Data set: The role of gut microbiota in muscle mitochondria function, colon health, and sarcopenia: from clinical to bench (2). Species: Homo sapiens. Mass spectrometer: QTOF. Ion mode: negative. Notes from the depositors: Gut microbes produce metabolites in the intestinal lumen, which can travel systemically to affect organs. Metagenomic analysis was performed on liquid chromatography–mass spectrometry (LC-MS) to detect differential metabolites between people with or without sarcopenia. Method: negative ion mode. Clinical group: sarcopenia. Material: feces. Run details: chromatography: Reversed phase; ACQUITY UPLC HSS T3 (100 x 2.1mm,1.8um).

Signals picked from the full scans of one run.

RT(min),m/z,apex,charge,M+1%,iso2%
3.55,229.144,8.6e2,-,-,-
3.55,227.128,6.3e2,-,-,-
3.55,285.099,5.8e2,-,-,-
3.56,199.097,5.1e2,-,-,-
3.56,206.082,4.1e2,-,-,-
3.56,175.098,3.1e2,-,-,-
3.58,319.907,5.6e2,-,-,-
3.58,283.931,5.1e2,-,-,-
3.58,141.056,4.1e2,-,-,-
3.59,321.905,8.3e2,-,-,-
3.59,287.925,6.9e2,-,-,-
3.59,377.124,6.1e2,-,-,-
3.59,323.901,5.6e2,-,-,-
3.59,145.862,3.7e2,-,-,-
3.60,201.024,3.1e2,-,-,-
3.61,393.892,3.9e2,-,-,-
3.62,383.043,7.0e2,-,-,-
3.62,185.875,3.5e2,-,-,-
3.62,129.056,2.6e2,-,-,-
3.63,605.336,5.4e2,-,-,-
3.63,514.892,3.1e2,-,-,-
3.63,257.139,2.8e2,-,-,-
3.64,269.951,8.1e2,-,-,-
3.64,217.107,5.1e2,-,-,-
3.64,97.960,4.3e2,-,-,-
3.65,375.111,7.2e2,-,-,-
3.65,598.354,5.9e2,-,-,-
3.65,107.050,3.8e2,-,-,-
3.65,1036.991,3.4e2,-,-,-
3.66,243.123,8.4e2,-,-,-
3.66,165.056,7.3e2,-,-,-
3.66,207.066,7.0e2,-,-,-
3.67,357.122,9.9e2,-,-,-
3.67,271.948,6.1e2,-,-,-
3.67,384.140,5.8e2,-,-,-
3.67,419.112,4.4e2,-,-,-
3.67,136.077,4.2e2,-,-,-
3.67,411.204,3.7e2,-,-,-
3.67,955.968,3.3e2,-,-,-
3.67,214.880,3.1e2,-,-,-
3.68,259.145,6.4e2,-,-,-
3.68,610.317,4.8e2,-,-,-
3.69,269.914,3.2e2,-,-,-
3.69,198.808,2.4e2,-,-,-
3.70,540.302,6.1e2,-,-,-
3.70,217.862,2.7e2,-,-,-
3.71,181.086,5.1e2,-,-,-
3.71,184.883,4.7e2,-,-,-
3.71,189.858,3.2e2,-,-,-
3.71,171.066,2.6e2,-,-,-
3.72,201.025,3.7e2,-,-,-
3.72,291.988,3.0e2,-,-,-
3.73,501.269,5.6e2,-,-,-
3.73,579.148,3.5e2,-,-,-
3.73,649.362,3.5e2,-,-,-
3.74,981.016,3.9e2,-,-,-
3.74,166.833,2.8e2,-,-,-
3.74,383.043,4.9e2,-,-,-
3.74,514.892,3.5e2,-,-,-
3.75,504.222,8.9e2,-,-,-
3.75,219.123,3.5e2,-,-,-
3.76,206.082,8.1e2,-,-,-
3.76,179.841,7.9e2,-,-,-
3.76,111.082,6.2e2,-,-,-
3.76,99.082,5.6e2,-,-,-
3.77,261.134,5.4e2,-,-,-
3.78,310.072,4.3e2,-,-,-
3.78,97.960,3.3e2,-,-,-
3.79,165.056,8.7e2,-,-,-
3.79,181.938,3.4e2,-,-,-
3.80,225.113,6.0e2,-,-,-
3.80,217.850,4.7e2,-,-,-
3.80,259.118,3.8e2,-,-,-
3.81,299.197,5.4e2,-,-,-
3.81,207.066,4.0e2,-,-,-
3.82,229.107,3.7e2,-,-,-
3.82,393.893,3.4e2,-,-,-
3.82,281.247,3.2e2,-,-,-
3.82,92.929,2.5e2,-,-,-
3.83,361.096,4.7e2,-,-,-
3.83,217.853,3.9e2,-,-,-
3.83,232.059,3.4e2,-,-,-
3.83,983.991,3.0e2,-,-,-
3.84,203.129,3.1e2,-,-,-
3.84,485.274,4.6e2,-,-,-
3.85,361.222,1.1e3,-,-,-
3.86,125.097,7.3e2,-,-,-
3.86,462.006,7.0e2,-,-,-
3.86,399.133,6.7e2,-,-,-
3.86,390.053,6.2e2,-,-,-
3.86,323.147,5.3e2,-,-,-
3.86,421.114,5.2e2,-,-,-
3.86,464.003,4.6e2,-,-,-
3.86,402.108,3.9e2,-,-,-
3.86,273.134,2.8e2,-,-,-
3.87,386.141,6.4e2,-,-,-
3.87,525.232,5.6e2,-,-,-
3.87,231.123,3.0e2,-,-,-
3.88,248.092,4.8e2,-,-,-
3.91,243.124,3.1e2,-,-,-
3.92,285.170,7.9e2,-,-,-
3.92,287.186,5.5e2,-,-,-
3.93,281.248,4.0e2,-,-,-
3.94,223.014,6.6e2,-,-,-
3.94,250.033,6.1e2,-,-,-
3.94,247.058,5.7e2,-,-,-
3.94,385.907,4.7e2,-,-,-
3.94,339.086,3.9e2,-,-,-
3.94,329.891,9.1e2,-,-,-
3.94,331.118,8.9e2,-,-,-
3.94,349.940,7.3e2,-,-,-
3.94,385.092,5.7e2,-,-,-
3.94,285.004,5.2e2,-,-,-
3.95,351.938,4.5e2,-,-,-
3.96,125.097,7.4e2,-,-,-
3.97,361.221,1.1e3,-,-,-
3.97,403.103,3.3e2,-,-,-
3.98,203.082,5.8e2,-,-,-
3.98,113.989,2.3e2,-,-,-
3.99,138.019,5.1e2,-,-,-
3.99,317.113,4.8e2,-,-,-
3.99,290.016,3.0e2,-,-,-
3.99,298.946,8.1e2,-,-,-
3.99,320.906,7.4e2,-,-,-
3.99,314.060,6.5e2,-,-,-
3.99,500.217,6.5e2,-,-,-
3.99,276.020,6.0e2,-,-,-
3.99,300.943,4.3e2,-,-,-
3.99,291.987,3.5e2,-,-,-
4.00,305.150,9.6e2,-,-,-
4.00,241.048,8.3e2,-,-,-
4.00,214.030,7.5e2,-,-,-
4.00,215.129,6.0e2,-,-,-
4.00,317.034,5.6e2,-,-,-
4.00,376.923,4.7e2,-,-,-
4.00,213.113,4.5e2,-,-,-
4.00,111.075,4.0e2,-,-,-
4.00,317.150,2.9e2,-,-,-
4.01,238.074,9.8e2,-,-,-
4.02,485.274,6.2e2,-,-,-
4.02,403.232,4.1e2,-,-,-
4.02,254.950,2.6e2,-,-,-
4.03,392.097,9.1e2,-,-,-
4.03,365.079,6.3e2,-,-,-
4.03,208.098,5.4e2,-,-,-
4.03,235.101,4.3e2,-,-,-
4.03,258.819,3.4e2,-,-,-
4.03,271.155,3.4e2,-,-,-
4.03,269.913,2.6e2,-,-,-
4.06,203.046,5.2e2,-,-,-
4.06,232.059,5.1e2,-,-,-
4.06,382.899,4.4e2,-,-,-
4.06,125.097,3.6e2,-,-,-
4.06,344.925,3.4e2,-,-,-
4.07,421.103,1.1e3,1,31,-
4.07,363.098,1.1e3,-,-,-
4.07,437.097,1.1e3,1,36,-
4.07,130.066,1.0e3,-,-,-
4.07,405.108,9.1e2,-,-,-
4.07,234.041,9.0e2,-,-,-
4.07,172.040,7.8e2,-,-,-
4.07,439.113,7.6e2,-,-,-
4.07,328.042,6.2e2,-,-,-
4.07,365.113,5.5e2,-,-,-
4.07,453.093,5.0e2,-,-,-
4.07,256.038,4.6e2,-,-,-
4.07,393.108,4.5e2,-,-,-
4.07,361.082,4.3e2,-,-,-
4.07,455.214,4.1e2,-,-,-
4.07,202.051,3.6e2,-,-,-
4.08,330.928,9.5e2,-,-,-
4.08,132.046,9.5e2,-,-,-
4.08,116.051,8.9e2,-,-,-
4.08,218.045,8.6e2,-,-,-
4.08,407.123,6.6e2,-,-,-
4.08,160.040,6.1e2,-,-,-
4.08,347.103,5.9e2,-,-,-
4.08,186.056,5.5e2,-,-,-
4.08,375.098,5.3e2,-,-,-
4.08,435.082,5.3e2,-,-,-
4.08,380.903,5.3e2,-,-,-
4.08,289.043,5.1e2,-,-,-
4.08,142.066,5.0e2,-,-,-
4.08,186.114,4.5e2,-,-,-
4.08,131.038,4.5e2,-,-,-
4.08,468.103,4.5e2,-,-,-
4.08,394.106,3.7e2,-,-,-
4.08,484.098,3.7e2,-,-,-
4.08,324.015,3.5e2,-,-,-
4.08,162.056,3.3e2,-,-,-
4.08,568.168,3.0e2,-,-,-
4.08,146.025,5.3e2,-,-,-
4.08,466.087,4.0e2,-,-,-
4.09,191.046,1.1e3,-,-,-
4.09,239.129,4.0e2,-,-,-
4.09,173.118,2.9e2,-,-,-
4.09,295.097,2.8e2,-,-,-
4.10,335.161,1.2e3,-,-,-
4.11,187.098,5.0e2,-,-,-
4.11,183.064,3.8e2,-,-,-
4.11,201.025,2.6e2,-,-,-
4.12,259.049,4.3e2,-,-,-
4.12,136.077,3.0e2,-,-,-
4.12,1036.993,2.7e2,-,-,-
4.13,303.135,5.8e2,-,-,-
4.13,473.275,5.4e2,-,-,-
4.13,371.137,4.2e2,-,-,-
4.13,319.129,9.6e2,-,-,-
4.13,983.990,3.2e2,-,-,-
4.13,268.953,2.7e2,-,-,-
4.14,259.145,7.8e2,-,-,-
4.15,254.948,3.3e2,-,-,-
4.16,168.887,3.8e2,-,-,-
4.16,185.874,3.2e2,-,-,-
4.16,189.857,2.7e2,-,-,-
4.16,271.155,2.7e2,-,-,-
4.16,514.891,2.6e2,-,-,-
4.17,289.165,5.6e2,-,-,-
4.17,403.187,5.0e2,-,-,-
4.17,430.208,4.6e2,-,-,-
4.17,184.881,3.8e2,-,-,-
4.17,119.053,3.0e2,-,-,-
4.17,253.827,2.9e2,-,-,-
4.17,403.234,2.7e2,-,-,-
4.18,145.862,2.9e2,-,-,-
4.19,310.129,7.4e2,-,-,-
4.19,187.861,4.1e2,-,-,-
4.19,203.886,3.8e2,-,-,-
4.19,359.207,3.5e2,-,-,-
4.19,113.989,3.3e2,-,-,-
4.19,194.955,3.1e2,-,-,-
4.20,198.907,5.8e2,-,-,-
4.20,305.150,5.3e2,-,-,-
4.20,347.113,4.0e2,-,-,-
4.20,483.260,3.9e2,-,-,-
4.20,165.056,3.4e2,-,-,-
4.22,201.802,1.2e3,-,-,-
4.22,119.947,5.2e2,-,-,-
4.22,519.331,5.0e2,-,-,-
4.22,245.139,2.8e2,-,-,-
4.23,138.019,4.0e2,-,-,-
4.23,166.833,2.8e2,-,-,-
4.24,570.251,6.6e2,-,-,-
4.24,605.223,5.0e2,-,-,-
4.24,281.248,4.5e2,-,-,-
4.24,181.838,3.0e2,-,-,-
4.25,199.097,4.3e2,-,-,-
4.25,543.232,4.1e2,-,-,-
4.27,259.049,1.0e3,-,-,-
4.27,235.005,3.0e2,-,-,-
4.28,166.042,5.4e2,-,-,-
4.28,262.023,5.0e2,-,-,-
4.28,261.902,4.8e2,-,-,-
4.28,349.917,3.3e2,-,-,-
4.28,981.016,3.1e2,-,-,-
4.28,310.129,9.9e2,-,-,-
4.28,149.009,9.7e2,-,-,-
4.28,313.950,7.6e2,-,-,-
4.28,293.900,4.8e2,-,-,-
4.28,263.898,3.9e2,-,-,-
4.29,273.043,7.1e2,-,-,-
4.29,385.168,6.6e2,-,-,-
4.29,319.130,3.8e2,-,-,-
4.29,313.118,3.5e2,-,-,-
4.29,143.071,2.7e2,-,-,-
4.30,514.891,3.4e2,-,-,-
4.30,268.954,2.8e2,-,-,-
4.31,113.989,3.2e2,-,-,-
4.32,254.948,4.1e2,-,-,-
4.33,325.913,4.4e2,-,-,-
4.33,361.222,3.6e2,-,-,-
4.33,199.766,2.6e2,-,-,-
4.33,246.075,7.4e2,-,-,-
4.33,120.075,6.9e2,-,-,-
4.37,303.135,8.7e2,-,-,-
4.38,259.145,7.1e2,-,-,-
4.38,371.137,3.3e2,-,-,-
4.38,145.087,5.6e2,-,-,-
4.38,213.113,4.9e2,-,-,-
4.38,160.811,3.9e2,-,-,-
4.38,1036.990,2.9e2,-,-,-
4.39,222.833,4.8e2,-,-,-
4.39,447.204,3.5e2,-,-,-
4.40,232.984,8.1e2,-,-,-
4.40,231.051,4.6e2,-,-,-
4.40,194.987,4.0e2,-,-,-
4.40,291.126,3.8e2,-,-,-
4.41,439.830,8.1e2,-,-,-
4.41,441.828,7.6e2,-,-,-
4.41,349.935,6.9e2,-,-,-
4.41,209.080,6.0e2,-,-,-
4.41,313.958,5.4e2,-,-,-
4.41,341.985,3.5e2,-,-,-
4.41,232.058,3.3e2,-,-,-
4.42,311.962,9.5e2,-,-,-
4.42,347.938,7.3e2,-,-,-
4.42,277.970,6.4e2,-,-,-
4.42,351.217,5.4e2,-,-,-
4.42,173.081,4.8e2,-,-,-
4.43,289.072,6.2e2,-,-,-
4.43,514.892,2.8e2,-,-,-
4.43,581.225,4.1e2,-,-,-
4.43,115.077,4.1e2,-,-,-
4.44,201.025,3.8e2,-,-,-
4.44,187.862,3.1e2,-,-,-
4.45,357.100,5.3e2,-,-,-
4.45,203.886,3.7e2,-,-,-
4.46,343.212,8.5e2,-,-,-
4.46,233.139,3.9e2,-,-,-
4.46,254.948,3.3e2,-,-,-
4.47,363.940,2.8e2,-,-,-
4.48,195.933,8.5e2,-,-,-
4.48,194.956,3.7e2,-,-,-
4.48,208.097,2.8e2,-,-,-
4.48,281.248,2.7e2,-,-,-
4.48,481.243,8.8e2,-,-,-
4.48,220.115,8.7e2,-,-,-
4.48,243.898,6.2e2,-,-,-
4.48,203.129,5.5e2,-,-,-
4.48,447.204,5.1e2,-,-,-
4.48,146.058,4.9e2,-,-,-
4.48,981.016,3.0e2,-,-,-
4.48,99.082,3.0e2,-,-,-
4.48,245.895,3.0e2,-,-,-
4.49,280.124,1.1e3,-,-,-
4.49,283.967,6.2e2,-,-,-
4.49,268.953,3.1e2,-,-,-
4.49,349.176,2.8e2,-,-,-
4.50,269.045,7.6e2,-,-,-
4.50,273.170,6.3e2,-,-,-
4.50,165.912,3.7e2,-,-,-
4.51,144.045,9.2e2,-,-,-
4.51,241.144,4.2e2,-,-,-
4.51,253.827,3.5e2,-,-,-
4.51,92.929,2.6e2,-,-,-
4.51,181.839,2.6e2,-,-,-
4.53,677.278,4.0e2,-,-,-
4.53,122.894,3.5e2,-,-,-
4.54,203.886,3.0e2,-,-,-
4.54,184.881,2.9e2,-,-,-
4.55,168.887,3.1e2,-,-,-
4.57,160.106,5.1e2,-,-,-
4.57,285.964,4.2e2,-,-,-
4.57,293.102,3.1e2,-,-,-
4.58,599.288,4.4e2,-,-,-
4.58,389.124,4.0e2,-,-,-
4.58,261.813,2.3e2,-,-,-
4.58,347.160,5.0e2,-,-,-
4.58,201.113,4.0e2,-,-,-
4.59,315.134,4.7e2,-,-,-
4.60,296.008,1.1e3,-,-,-
4.60,372.039,6.8e2,-,-,-
4.60,301.964,3.1e2,-,-,-
4.60,514.891,3.0e2,-,-,-
4.61,293.034,1.0e3,-,-,-
4.61,193.004,9.9e2,-,-,-
4.61,277.920,9.8e2,-,-,-
4.61,369.065,7.8e2,-,-,-
4.61,353.127,7.5e2,-,-,-
4.61,279.916,6.6e2,-,-,-
4.61,271.964,6.1e2,-,-,-
4.61,415.117,4.4e2,-,-,-
4.61,298.983,4.4e2,-,-,-
4.61,330.981,3.6e2,-,-,-
4.62,254.994,9.0e2,-,-,-
4.62,355.897,6.6e2,-,-,-
4.62,299.880,5.6e2,-,-,-
4.62,268.989,5.1e2,-,-,-
4.62,113.989,3.3e2,-,-,-
4.62,357.893,3.3e2,-,-,-
4.62,194.999,3.1e2,-,-,-
4.62,466.291,6.7e2,-,-,-
4.62,345.227,4.7e2,-,-,-
4.62,232.058,3.7e2,-,-,-
4.62,429.196,3.5e2,-,-,-
4.62,243.160,3.4e2,-,-,-
4.63,365.195,5.8e2,-,-,-
4.63,428.191,5.2e2,-,-,-
4.63,211.947,3.9e2,-,-,-
4.63,1036.991,3.2e2,-,-,-
4.64,245.139,6.6e2,-,-,-
4.64,210.950,3.7e2,-,-,-
4.65,482.191,3.2e2,-,-,-
4.65,393.062,2.8e2,-,-,-
4.66,345.134,7.6e2,-,-,-
4.66,359.171,4.4e2,-,-,-
4.66,241.107,3.5e2,-,-,-
4.67,530.259,1.1e3,1,37,-
4.67,503.240,8.9e2,-,-,-
4.67,527.284,7.2e2,-,-,-
4.67,130.066,5.0e2,-,-,-
4.67,203.886,4.1e2,-,-,-
4.67,144.045,4.1e2,-,-,-
4.67,533.310,4.0e2,-,-,-
4.67,254.948,3.2e2,-,-,-
4.67,173.012,2.6e2,-,-,-
4.68,245.895,3.3e2,-,-,-
4.69,257.166,6.3e2,-,-,-
4.69,355.142,4.2e2,-,-,-
4.69,281.248,3.5e2,-,-,-
